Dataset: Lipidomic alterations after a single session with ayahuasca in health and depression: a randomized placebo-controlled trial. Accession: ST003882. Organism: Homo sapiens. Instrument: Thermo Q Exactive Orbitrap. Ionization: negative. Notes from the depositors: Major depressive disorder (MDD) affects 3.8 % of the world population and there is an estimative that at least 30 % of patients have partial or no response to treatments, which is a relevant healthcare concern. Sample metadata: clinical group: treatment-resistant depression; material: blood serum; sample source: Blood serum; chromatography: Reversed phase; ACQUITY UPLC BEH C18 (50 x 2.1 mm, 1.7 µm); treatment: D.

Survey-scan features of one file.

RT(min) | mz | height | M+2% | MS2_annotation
0.61 | 468.2814 | 2.1e6 | - |
0.61 | 380.0324 | 8.7e5 | 14 |
0.65 | 374.8944 | 7.6e5 | - |
0.68 | 224.0617 | 7.6e5 | - |
0.70 | 146.9658 | 1.5e7 | - |
0.70 | 167.9316 | 3.3e6 | - |
0.70 | 254.9609 | 1.4e6 | - |
0.70 | 169.9287 | 9.8e5 | - |
0.73 | 261.0072 | 6.1e5 | - |
0.74 | 208.9345 | 4.7e7 | - |
0.74 | 210.9314 | 1.9e7 | - |
0.74 | 209.9340 | 4.6e6 | 33 |
0.74 | 196.9960 | 3.7e6 | - |
0.74 | 132.8678 | 2.4e6 | - |
0.74 | 195.9997 | 2.0e6 | - |
0.74 | 252.9785 | 1.1e6 | - |
0.74 | 167.8366 | 7.5e5 | - |
0.74 | 169.8338 | 7.4e5 | - |
0.74 | 282.9708 | 6.2e5 | - |
0.75 | 134.8946 | 1.6e7 | - |
0.75 | 172.9912 | 5.8e6 | 4 |
0.75 | 136.8916 | 5.2e6 | - |
0.75 | 188.9862 | 4.6e6 | 5 |
0.75 | 441.2625 | 2.9e6 | 38 |
0.75 | 353.0134 | 2.5e6 | 47 |
0.75 | 135.8947 | 1.9e6 | 34 |
0.75 | 280.9738 | 1.5e6 | - |
0.75 | 230.9966 | 1.5e6 | - |
0.75 | 254.8820 | 1.5e6 | - |
0.75 | 252.8840 | 1.3e6 | - |
0.75 | 126.9050 | 9.5e5 | - |
0.75 | 181.0002 | 7.1e5 | - |
0.75 | 160.8419 | 6.4e5 | - |
0.76 | 167.0209 | 1.0e8 | - |
0.76 | 187.0069 | 1.0e7 | 4 | C7H7O4S-
0.76 | 139.0070 | 3.9e6 | - |
0.76 | 154.9187 | 2.3e6 | - |
0.76 | 174.9373 | 1.7e6 | - |
0.76 | 245.0486 | 9.7e5 | - |
0.76 | 212.0021 | 7.5e5 | - |
0.76 | 156.9156 | 7.4e5 | - |
0.76 | 259.1185 | 6.8e5 | - |
0.76 | 165.0053 | 6.4e5 | - |
0.77 | 250.9815 | 2.9e6 | - |
0.77 | 307.0821 | 2.1e6 | - |
0.77 | 168.0183 | 1.5e6 | - |
0.77 | 301.1291 | 1.3e6 | - |
0.77 | 255.0872 | 1.2e6 | - |
0.77 | 130.9572 | 1.0e6 | - |
0.77 | 189.0404 | 8.4e5 | - |
0.77 | 150.8865 | 7.9e5 | - |
0.77 | 188.0352 | 7.8e5 | - |
0.77 | 132.9001 | 7.6e5 | - |
0.77 | 245.1028 | 7.6e5 | - |
0.77 | 136.8630 | 7.1e5 | - |
0.77 | 145.0505 | 6.9e5 | - |
0.77 | 201.1131 | 6.5e5 | - |
0.77 | 152.8836 | 6.4e5 | - |
0.77 | 259.0280 | 6.2e5 | - |
0.77 | 192.9584 | 6.1e5 | - |
0.78 | 128.0353 | 6.9e6 | - | C5H6NO3-
0.78 | 367.1582 | 1.3e6 | - |
0.78 | 268.8008 | 8.6e5 | - |
0.78 | 182.0318 | 7.6e5 | - |
0.78 | 234.8590 | 7.5e5 | - |
0.78 | 178.0509 | 6.6e5 | - |
0.78 | 146.0458 | 6.6e5 | - |
0.80 | 116.9725 | 2.2e6 | - |
0.80 | 212.9282 | 1.2e6 | - |
0.80 | 118.9695 | 7.0e5 | - |
0.80 | 369.1738 | 6.6e5 | - |
0.80 | 256.9193 | 6.4e5 | - |
0.81 | 286.9118 | 1.9e7 | - |
0.81 | 232.9244 | 1.4e7 | - |
0.81 | 288.9088 | 8.4e6 | - |
0.81 | 364.8888 | 4.7e6 | 45 |
0.81 | 287.9113 | 2.9e6 | - |
0.81 | 233.9240 | 2.0e6 | - |
0.81 | 268.9013 | 1.6e6 | - |
0.81 | 234.9213 | 1.4e6 | - |
0.81 | 391.9079 | 1.0e6 | - |
0.81 | 289.9084 | 1.0e6 | - |
0.81 | 334.8962 | 1.0e6 | - |
0.81 | 442.8662 | 9.9e5 | - |
0.81 | 270.8983 | 6.4e5 | - |
0.81 | 290.9056 | 6.2e5 | - |
0.81 | 116.9285 | 6.1e5 | - |
0.82 | 313.9308 | 2.5e6 | - |
0.82 | 346.8783 | 1.1e6 | - |
0.82 | 370.8685 | 9.9e5 | - |
0.82 | 328.9586 | 9.5e5 | - |
0.82 | 159.1025 | 9.4e5 | - |
0.82 | 348.8752 | 6.3e5 | - |
0.83 | 119.9469 | 2.6e6 | - |
0.83 | 121.9440 | 7.5e5 | - |
0.83 | 157.0868 | 6.7e5 | - | C8H13O3-
0.83 | 255.1026 | 6.6e5 | - |
0.84 | 117.0557 | 6.4e5 | - |
0.87 | 167.9316 | 3.6e6 | - |
0.87 | 169.9287 | 1.2e6 | - |
0.87 | 139.0765 | 6.2e5 | - |
0.89 | 146.9658 | 2.4e7 | - |
0.89 | 293.1757 | 6.8e6 | 2 |
0.89 | 174.0018 | 1.3e6 | - |
0.89 | 201.0379 | 6.7e5 | - |
0.90 | 171.0274 | 1.9e6 | - |
0.92 | 151.0259 | 6.8e5 | - |
0.94 | 269.0878 | 1.7e6 | - | C9H17O9-
0.95 | 215.0327 | 3.9e7 | 34 |
0.95 | 179.0560 | 1.1e7 | 1 |
0.95 | 242.0516 | 8.5e6 | 2 | C6H12NO9-
0.95 | 239.0771 | 1.7e6 | - |
0.95 | 119.0349 | 1.6e6 | - |
0.95 | 113.0244 | 1.4e6 | - |
0.95 | 101.0244 | 1.1e6 | - | C4H5O3-
0.96 | 143.1076 | 5.3e7 | - | C8H15O2-
0.96 | 225.1107 | 3.9e6 | - |
0.96 | 161.0454 | 2.4e6 | - |
0.96 | 223.0822 | 7.8e5 | - | C8H15O7-
0.98 | 124.0073 | 1.4e6 | - |
0.98 | 141.0920 | 9.2e5 | - |
1.00 | 297.1527 | 7.1e5 | - |
1.00 | 387.0259 | 6.4e5 | - |
1.01 | 314.9280 | 1.4e6 | - |
1.04 | 435.2021 | 2.3e7 | 4 | C23H31O8-
1.04 | 411.1577 | 5.3e6 | 28 |
1.04 | 438.1767 | 3.6e6 | 4 |
1.04 | 421.1865 | 8.8e5 | - |
1.04 | 375.1810 | 6.8e5 | - |
1.05 | 374.8942 | 8.1e5 | - |
1.05 | 297.1343 | 8.0e5 | - | C15H21O6-
1.06 | 180.0665 | 2.1e6 | - |
1.06 | 274.9716 | 6.3e5 | - |
1.08 | 215.0049 | 2.6e6 | - |
1.08 | 311.1685 | 1.7e6 | - |
1.09 | 477.2127 | 6.5e6 | 5 |
1.09 | 453.1683 | 9.1e5 | 34 |
1.10 | 130.0872 | 4.9e6 | - |
1.11 | 203.0825 | 2.0e6 | - | C11H11N2O2-
1.12 | 793.3805 | 1.2e6 | 21 |
1.14 | 130.0873 | 6.7e6 | - |
1.14 | 212.0903 | 1.2e6 | - |
1.15 | 164.0715 | 2.7e6 | - |
1.16 | 116.0717 | 2.1e6 | - | C5H10NO2-
1.16 | 198.0746 | 7.2e5 | - |
1.20 | 114.0560 | 1.5e6 | - |
1.21 | 145.0618 | 2.4e6 | - | C5H9N2O3-
1.21 | 219.1057 | 6.5e5 | - |
1.21 | 227.0648 | 6.0e5 | - |
1.22 | 325.1840 | 1.7e6 | 6 | C18H29O3S-
1.22 | 230.0392 | 8.4e5 | - |
1.23 | 179.0713 | 2.3e6 | - |
1.23 | 445.1865 | 7.1e5 | - |
1.26 | 719.3437 | 1.2e6 | 14 |
1.27 | 722.3183 | 6.2e5 | - |
1.38 | 339.1996 | 9.9e5 | 7 |
1.39 | 473.2177 | 1.5e6 | 5 |
1.41 | 156.9907 | 5.2e6 | 7 |
1.54 | 448.1740 | 3.3e6 | 5 |
1.55 | 445.1993 | 1.8e6 | - |
1.55 | 421.1550 | 1.6e6 | 26 |
1.58 | 233.1032 | 1.7e6 | 6 |
1.58 | 293.1246 | 7.2e5 | - |
1.74 | 292.9458 | 6.7e5 | - |
1.75 | 468.2813 | 1.1e6 | - |
1.76 | 391.9081 | 7.2e5 | - |
1.76 | 209.9689 | 6.3e5 | - |
1.77 | 154.9473 | 8.3e6 | - |
1.77 | 167.9316 | 4.7e6 | - |
1.77 | 313.9308 | 1.9e6 | - |
1.79 | 292.8914 | 1.7e6 | - |
1.81 | 310.9019 | 2.1e6 | - |
1.85 | 169.9287 | 1.4e6 | - |
1.86 | 146.9658 | 2.7e7 | - |
1.86 | 119.9469 | 1.5e6 | - |
1.88 | 141.0100 | 1.6e6 | - |
1.91 | 604.9550 | 8.5e5 | - |
1.91 | 276.9917 | 6.5e5 | - |
1.91 | 649.0092 | 6.1e5 | - |
1.92 | 141.0168 | 4.1e8 | 1 |
1.92 | 305.0229 | 1.0e8 | 1 |
1.92 | 387.0259 | 9.5e7 | 2 |
1.92 | 223.0198 | 5.5e7 | 1 |
1.92 | 469.0289 | 5.1e7 | 3 |
1.92 | 551.0320 | 3.0e7 | 3 |
1.92 | 633.0350 | 1.7e7 | 5 |
1.92 | 127.0012 | 1.3e7 | - |
1.92 | 373.0102 | 1.3e7 | 2 |
1.92 | 715.0382 | 9.5e6 | 6 |
1.92 | 455.0134 | 8.4e6 | - |
1.92 | 291.0073 | 7.5e6 | - |
1.92 | 537.0163 | 6.7e6 | - |
1.92 | 143.9912 | 4.8e6 | - |
1.92 | 619.0194 | 4.2e6 | - |
1.92 | 797.0417 | 3.2e6 | - |
1.92 | 345.0153 | 2.9e6 | - |
1.92 | 209.0042 | 2.8e6 | - |
1.92 | 701.0226 | 2.8e6 | - |
1.92 | 427.0183 | 1.9e6 | - |
1.92 | 440.9489 | 1.7e6 | - |
